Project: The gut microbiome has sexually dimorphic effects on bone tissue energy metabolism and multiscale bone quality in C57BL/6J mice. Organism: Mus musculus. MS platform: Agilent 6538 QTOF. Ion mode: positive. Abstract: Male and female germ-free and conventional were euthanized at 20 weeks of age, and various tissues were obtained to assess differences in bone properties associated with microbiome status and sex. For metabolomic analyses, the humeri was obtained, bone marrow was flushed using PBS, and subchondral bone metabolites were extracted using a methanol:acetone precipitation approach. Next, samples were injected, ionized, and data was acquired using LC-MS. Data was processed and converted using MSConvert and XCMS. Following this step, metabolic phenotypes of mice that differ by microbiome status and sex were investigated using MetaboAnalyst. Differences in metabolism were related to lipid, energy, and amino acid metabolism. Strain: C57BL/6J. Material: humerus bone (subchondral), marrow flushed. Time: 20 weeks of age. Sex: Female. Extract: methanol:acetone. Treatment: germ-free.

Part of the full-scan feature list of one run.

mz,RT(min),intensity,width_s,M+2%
176.954,19.18,1.3e3,10,-
162.903,19.18,1.2e3,11,-
193.923,19.21,2.0e3,37,-
132.936,19.23,1.8e3,59,-
172.856,19.23,1.7e3,12,-
270.912,19.23,1.7e3,105,-
113.939,19.25,1.5e3,11,-
1559.909,19.28,1.5e3,253,-
105.068,19.28,1.1e3,10,-
121.968,19.30,1.9e3,20,-
231.905,19.30,1.5e3,23,-
114.955,19.32,4.3e3,180,-
174.143,19.32,2.6e3,289,-
150.912,19.32,2.1e3,139,-
156.957,19.34,1.7e3,30,-
126.124,19.34,1.6e3,27,-
105.008,19.34,1.5e3,8,-
102.937,19.37,4.6e3,110,-
128.948,19.37,3.7e3,146,-
297.164,19.37,1.3e3,14,-
130.962,19.37,1.2e3,10,-
150.933,19.39,1.5e3,15,-
120.078,19.39,1.4e3,15,-
111.011,19.39,1.3e3,19,-
137.962,19.41,3.9e3,64,-
217.103,19.43,4.6e3,38,-
243.936,19.43,1.7e3,27,-
108.957,19.46,4.3e3,106,-
172.861,19.46,2.4e3,14,-
132.063,19.46,1.6e3,84,-
193.928,19.48,1.8e3,15,-
164.916,19.48,9.9e2,12,-
145.925,19.50,1.3e3,12,-
111.943,19.53,2.3e3,40,-
147.087,19.53,1.9e3,29,-
120.952,19.53,1.2e3,12,-
148.906,19.53,1.1e3,14,-
110.067,19.55,1.3e3,12,-
342.231,19.55,9.2e2,12,-
142.974,19.57,2.2e3,31,-
102.951,19.59,2.2e3,12,-
149.901,19.62,2.5e3,27,-
193.972,19.62,1.4e3,16,-
115.975,19.64,3.6e3,109,-
100.074,19.64,1.6e3,69,-
142.958,19.64,1.5e3,8,-
156.957,19.64,1.4e3,8,-
143.995,19.64,1.3e3,11,-
110.970,19.68,1.7e3,72,-
123.027,19.68,1.2e3,31,-
240.958,19.71,1.5e3,12,-
198.909,19.71,1.2e3,20,-
106.062,19.71,9.5e2,18,-
116.992,19.73,2.6e3,148,-
172.856,19.73,1.4e3,7,-
110.956,19.75,2.3e3,23,-
204.884,19.75,1.6e3,15,-
250.174,19.75,1.1e3,11,-
150.929,19.77,1.7e3,27,-
257.242,19.80,4.2e3,133,-
138.994,19.80,3.1e3,119,-
245.095,19.80,1.1e3,20,-
111.940,19.82,1.9e3,11,-
126.124,19.82,1.7e3,20,-
381.291,19.82,1.5e3,54,-
100.939,19.84,4.5e3,10,-
111.965,19.84,2.0e3,14,-
109.099,19.84,1.4e3,11,-
174.947,19.84,1.3e3,15,-
321.236,19.84,8.9e2,12,-
158.972,19.87,2.8e3,54,-
209.978,19.87,1.0e3,20,-
240.953,19.89,1.9e3,7,-
138.961,19.89,1.7e3,33,-
176.982,19.89,1.6e3,14,-
148.906,19.89,1.1e3,8,-
134.940,19.91,2.5e3,173,-
134.988,19.91,2.5e3,50,-
126.965,19.91,1.9e3,8,-
172.856,19.91,1.5e3,19,-
226.901,19.91,1.5e3,33,-
217.097,19.96,4.0e3,33,-
111.011,19.96,1.9e3,16,-
114.985,19.96,1.1e3,8,-
110.056,19.98,1.5e3,27,-
120.964,20.00,6.1e3,19,-
105.940,20.00,1.3e3,20,-
138.097,20.02,2.3e3,50,-
176.986,20.02,1.9e3,23,-
105.008,20.02,1.7e3,15,-
243.936,20.02,1.2e3,7,-
153.000,20.05,1.5e3,38,-
130.922,20.07,4.3e3,176,-
110.970,20.07,1.3e3,20,-
1543.941,20.07,1.1e3,26,-
143.995,20.07,1.1e3,8,-
126.961,20.09,2.4e3,15,-
191.938,20.09,1.6e3,33,-
193.972,20.09,1.2e3,34,-
117.931,20.12,4.1e3,168,-
137.962,20.12,2.8e3,38,-
111.943,20.12,2.1e3,23,-
215.083,20.12,1.3e3,15,-
248.893,20.12,1.1e3,11,-
110.956,20.14,1.8e3,12,-
132.099,20.14,1.5e3,35,-
208.906,20.16,1.5e3,35,-
156.957,20.16,1.4e3,30,-
125.984,20.18,1.6e3,33,-
193.928,20.18,1.4e3,8,-
146.077,20.18,1.3e3,16,-
142.974,20.23,2.6e3,86,-
139.002,20.23,1.7e3,11,-
116.947,20.23,1.5e3,15,-
126.997,20.23,1.2e3,20,-
145.925,20.25,1.7e3,79,-
120.078,20.25,1.4e3,22,-
217.103,20.27,4.2e3,30,-
142.958,20.27,1.7e3,15,-
121.968,20.27,1.4e3,33,-
266.954,20.27,1.3e3,10,-
118.991,20.27,1.2e3,11,-
116.928,20.30,4.0e3,22,-
243.936,20.30,1.3e3,11,-
305.154,20.30,1.2e3,11,-
148.906,20.30,1.1e3,12,-
158.976,20.32,2.7e3,8,-
134.988,20.32,2.4e3,12,-
150.929,20.32,1.3e3,7,-
126.124,20.34,1.5e3,59,-
126.965,20.37,2.2e3,10,-
149.042,20.37,2.2e3,161,-
425.210,20.37,2.0e3,71,-
126.062,20.39,1.1e3,10,-
220.932,20.41,1.8e3,37,-
113.935,20.43,1.5e3,18,-
167.913,20.43,1.4e3,12,-
151.918,20.43,1.1e3,23,-
1543.937,20.43,8.5e2,11,-
132.899,20.46,3.5e3,188,-
297.164,20.46,1.4e3,10,-
270.912,20.46,1.3e3,71,-
190.927,20.46,1.2e3,15,-
124.036,20.46,9.3e2,10,-
176.986,20.48,1.4e3,10,-
214.915,20.50,2.9e3,30,-
347.125,20.50,9.1e2,8,-
195.909,20.52,3.7e3,163,-
240.953,20.52,1.5e3,33,-
111.965,20.52,1.2e3,25,-
178.903,20.52,1.0e3,14,-
135.001,20.55,1.4e3,23,-
106.062,20.55,8.3e2,10,-
132.936,20.57,2.1e3,72,-
126.997,20.57,1.3e3,16,-
267.261,20.57,1.0e3,16,-
160.982,20.59,1.8e3,74,-
153.000,20.59,1.5e3,69,-
105.008,20.59,1.0e3,8,-
143.991,20.61,1.7e3,16,-
138.097,20.64,2.2e3,10,-
150.929,20.64,1.7e3,45,-
1243.957,20.66,3.0e3,218,-
1543.935,20.66,9.7e2,31,-
305.154,20.66,8.8e2,14,-
112.987,20.68,1.7e3,26,-
245.095,20.68,1.5e3,46,-
120.949,20.68,1.5e3,18,-
110.067,20.68,1.4e3,90,-
215.083,20.68,1.2e3,26,-
191.938,20.68,1.1e3,10,-
214.915,20.71,3.2e3,49,-
130.962,20.71,1.1e3,14,-
102.053,20.73,2.8e3,25,-
148.906,20.73,1.9e3,19,-
193.928,20.73,1.5e3,16,-
146.077,20.73,1.3e3,11,-
105.001,20.75,1.2e3,10,-
172.861,20.75,9.1e2,11,-
138.961,20.77,1.2e3,27,-
158.976,20.80,2.8e3,23,-
285.276,20.80,2.6e3,45,-
144.990,20.80,1.1e3,20,-
121.968,20.80,9.8e2,11,-
116.958,20.80,9.4e2,5,-
102.951,20.82,2.1e3,87,-
134.988,20.82,1.7e3,57,-
209.978,20.82,8.5e2,15,-
112.046,20.84,1.0e3,12,-
138.101,20.86,2.0e3,54,-
193.991,20.86,1.9e3,161,-
305.154,20.86,1.5e3,25,-
269.129,20.86,1.3e3,29,-
137.962,20.89,2.4e3,15,-
130.982,20.89,2.1e3,15,-
111.965,20.89,1.6e3,16,-
226.901,20.89,1.3e3,22,-
193.972,20.89,1.3e3,31,-
1521.954,20.89,1.3e3,104,-
178.024,20.91,1.4e3,30,-
425.210,20.91,1.1e3,20,-
158.972,20.93,2.9e3,50,-
125.984,20.93,2.0e3,41,-
217.097,20.96,3.5e3,11,-
118.907,20.96,2.4e3,38,-
204.884,20.96,1.7e3,15,-
164.916,20.98,1.6e3,23,-
215.083,20.98,1.2e3,12,-
248.893,20.98,1.1e3,27,-
294.896,21.00,1.3e3,63,-
120.949,21.00,1.3e3,20,-
191.938,21.00,1.3e3,10,-
231.905,21.00,1.1e3,29,-
146.077,21.02,1.5e3,22,-
305.239,21.02,1.4e3,34,-
149.901,21.05,2.0e3,72,-
267.113,21.05,1.6e3,33,-
193.923,21.05,1.4e3,19,-
143.995,21.05,1.4e3,18,-
151.918,21.05,1.3e3,19,-
1559.911,21.05,1.2e3,52,-
120.964,21.07,4.1e3,18,-
100.074,21.07,1.8e3,69,-
105.940,21.07,1.6e3,16,-
109.099,21.07,1.3e3,29,-
124.986,21.07,1.0e3,10,-
176.926,21.09,5.3e3,157,-
134.891,21.09,1.6e3,14,-
243.936,21.09,1.5e3,12,-
297.164,21.09,1.4e3,15,-
102.123,21.09,1.3e3,10,-
190.927,21.09,1.1e3,11,-
106.062,21.09,1.1e3,12,-
114.088,21.09,1.1e3,15,-
220.932,21.11,1.4e3,46,-
126.062,21.11,1.1e3,20,-
113.939,21.11,1.0e3,7,-
135.001,21.14,1.3e3,11,-
114.951,21.16,3.2e3,14,-
413.261,21.16,2.9e3,432,-
133.908,21.16,1.6e3,84,-
295.188,21.16,1.4e3,59,-
240.953,21.16,1.4e3,27,-
106.047,21.16,1.1e3,14,-
441.294,21.16,9.2e2,10,-
156.957,21.18,1.6e3,38,-
110.056,21.18,1.4e3,41,-
137.962,21.21,2.2e3,20,-
161.977,21.23,1.5e3,22,-
126.961,21.23,1.5e3,8,-
259.108,21.23,1.3e3,15,-
112.987,21.23,1.3e3,18,-
259.125,21.25,1.1e3,10,-
277.210,21.25,1.1e3,14,-
132.099,21.27,1.3e3,31,-
323.221,21.27,1.3e3,11,-
205.905,21.27,1.2e3,18,-
217.103,21.30,5.1e3,22,-
123.054,21.30,3.9e3,143,-
353.263,21.30,3.0e3,234,-
267.261,21.30,1.5e3,16,-
305.239,21.30,1.4e3,10,-
215.119,21.30,1.3e3,26,-
425.210,21.32,2.0e3,22,-
381.291,21.32,1.8e3,72,-
115.975,21.32,1.7e3,12,-
139.002,21.32,1.2e3,10,-
1543.932,21.32,1.0e3,19,-
285.276,21.34,3.4e3,15,-
120.078,21.34,1.6e3,16,-
124.036,21.34,1.4e3,16,-
288.918,21.34,1.0e3,18,-
414.266,21.34,9.6e2,10,-
130.998,21.36,3.0e3,219,-
137.958,21.36,1.5e3,10,-
258.247,21.36,1.1e3,8,-
285.271,21.39,2.9e3,30,-
149.021,21.39,1.6e3,22,-
143.995,21.39,1.3e3,14,-
305.148,21.41,2.0e3,20,-
102.127,21.41,1.3e3,19,-
250.174,21.43,1.3e3,38,-
265.881,21.43,7.2e2,12,-
172.093,21.45,1.4e3,10,-
121.086,21.45,1.0e3,7,-
248.893,21.48,1.1e3,27,-
269.129,21.48,1.0e3,12,-
217.097,21.50,5.0e3,25,-
113.935,21.50,1.0e3,11,-
245.127,21.52,9.7e2,12,-
243.882,21.55,1.1e3,10,-
102.123,21.61,1.1e3,10,-
356.873,21.61,1.1e3,11,-
146.077,21.66,1.4e3,20,-
114.088,21.66,1.2e3,30,-
289.119,21.66,1.1e3,8,-
115.975,21.66,7.8e2,8,-
262.918,21.68,1.4e3,29,-
288.918,21.68,1.0e3,7,-
441.294,21.68,8.9e2,18,-
111.940,21.70,2.1e3,18,-
115.960,21.70,1.2e3,22,-
353.256,21.73,2.1e3,10,-
285.271,21.73,1.9e3,18,-
144.062,21.73,1.2e3,11,-
124.963,21.75,5.0e3,29,-
111.943,21.77,1.7e3,15,-
124.160,21.77,1.1e3,7,-
414.832,21.77,9.2e2,16,-
217.097,21.80,5.8e3,11,-
337.870,21.80,9.0e2,11,-
126.961,21.82,2.3e3,11,-
114.955,21.84,1.6e3,14,-
124.264,21.84,9.7e2,8,-
337.097,21.89,1.2e3,10,-
478.807,21.89,1.1e3,8,-
1521.947,21.89,8.4e2,11,-
249.899,21.91,8.7e2,23,-
164.925,21.95,6.9e3,35,-
334.879,21.95,1.7e3,20,-
142.945,21.95,1.3e3,22,-
437.183,22.00,4.7e3,10,-
124.963,22.00,1.7e3,10,-
217.103,22.02,6.7e3,29,-
308.853,22.02,3.5e3,20,-
675.778,22.02,1.9e3,8,-
337.877,22.02,1.8e3,11,-
705.573,22.02,1.7e3,30,-
158.070,22.02,1.5e3,10,-
617.824,22.02,1.5e3,15,-
536.769,22.02,1.4e3,12,-
419.855,22.02,1.3e3,14,-
362.890,22.05,5.9e3,11,-
250.900,22.05,5.1e3,15,-
505.829,22.05,3.8e3,16,-
590.809,22.05,3.2e3,18,-
223.878,22.05,2.0e3,18,-
733.737,22.05,1.8e3,12,-
507.825,22.05,1.7e3,10,-
845.735,22.05,1.3e3,8,-
250.174,22.05,1.1e3,11,-
335.872,22.07,5.8e3,20,-
277.917,22.07,5.7e3,19,-
590.801,22.07,3.3e3,12,-
648.760,22.07,2.4e3,18,-
563.787,22.07,2.2e3,20,-
675.787,22.07,2.0e3,12,-
478.807,22.07,1.7e3,7,-
650.763,22.07,1.6e3,18,-
480.803,22.07,1.4e3,14,-
283.833,22.07,1.3e3,14,-
108.008,22.07,1.3e3,8,-
439.812,22.07,1.2e3,8,-
420.853,22.09,4.4e3,16,-
447.872,22.09,3.4e3,15,-
305.148,22.09,3.2e3,14,-
393.833,22.09,2.6e3,16,-
532.844,22.09,2.3e3,16,-
337.870,22.09,2.3e3,7,-
252.893,22.09,2.3e3,15,-
297.164,22.09,1.8e3,42,-
422.846,22.09,1.7e3,10,-
395.830,22.09,1.7e3,15,-
760.755,22.09,1.2e3,16,-
386.873,22.09,1.2e3,23,-
192.941,22.11,5.4e3,22,-
165.922,22.11,3.3e3,20,-
310.855,22.14,2.3e3,18,-
114.088,22.14,2.0e3,18,-
174.143,22.16,3.6e3,25,-
124.481,22.16,2.8e3,18,-
269.860,22.16,2.2e3,15,-
319.145,22.16,1.2e3,10,-
124.377,22.18,4.3e3,14,-
124.450,22.18,3.2e3,11,-
124.551,22.18,2.8e3,11,-
338.337,22.18,2.3e3,30,-
124.660,22.18,1.7e3,14,-
124.703,22.18,1.6e3,12,-
413.891,22.18,1.6e3,18,-
192.155,22.20,5.9e3,72,-
175.118,22.20,3.0e3,35,-
124.543,22.20,2.8e3,19,-
158.066,22.20,2.2e3,15,-
318.884,22.20,2.0e3,20,-
172.089,22.23,1.7e3,35,-
245.127,22.23,1.7e3,12,-
161.101,22.25,3.1e3,31,-
218.103,22.25,1.9e3,14,-
260.925,22.25,1.8e3,23,-
282.271,22.25,1.4e3,8,-
337.097,22.25,1.3e3,8,-
289.155,22.27,2.4e3,37,-
133.072,22.27,2.0e3,33,-
438.187,22.29,2.8e3,35,-
273.160,22.29,1.7e3,15,-
262.129,22.32,1.9e3,19,-
259.108,22.34,2.6e3,38,-
206.890,22.34,2.1e3,33,-
389.243,22.34,2.0e3,23,-
